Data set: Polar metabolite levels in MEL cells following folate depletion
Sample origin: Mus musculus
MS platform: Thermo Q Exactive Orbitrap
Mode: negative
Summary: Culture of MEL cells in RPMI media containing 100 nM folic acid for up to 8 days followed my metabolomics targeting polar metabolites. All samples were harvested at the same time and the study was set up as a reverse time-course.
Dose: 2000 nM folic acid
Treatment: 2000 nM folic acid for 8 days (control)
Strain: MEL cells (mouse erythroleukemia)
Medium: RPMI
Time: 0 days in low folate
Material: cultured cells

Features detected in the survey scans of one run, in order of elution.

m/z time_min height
164.021 4.97 2.2e4
252.111 4.99 7.4e4
85.005 4.99 4.4e4
148.062 4.99 4.1e4
288.121 4.99 3.8e4
167.071 4.99 3.4e4
191.108 4.99 3.4e4
139.052 4.99 3.0e4
268.106 4.99 2.9e4
129.031 4.99 2.5e4
191.011 4.99 2.4e4
103.015 4.99 2.4e4
114.936 5.01 1.1e5
151.040 5.01 2.4e4
217.109 5.01 2.4e4
251.103 5.01 2.2e4
219.015 5.06 8.2e4
77.970 5.06 4.4e4
260.929 5.06 2.2e4
272.966 5.09 4.1e4
275.169 5.09 3.2e4
267.122 5.09 2.4e4
255.124 5.09 2.2e4
132.868 5.09 2.1e4
181.051 5.11 2.3e5
259.964 5.11 6.2e4
101.989 5.11 2.6e4
234.151 5.11 2.4e4
116.929 5.14 3.9e5
94.993 5.14 1.1e5
303.201 5.14 4.5e4
167.035 5.14 4.4e4
95.006 5.14 3.1e4
192.104 5.14 2.2e4
174.955 5.16 6.6e4
272.884 5.16 5.7e4
370.870 5.16 4.7e4
327.192 5.16 3.2e4
173.958 5.19 8.7e4
258.968 5.19 6.1e4
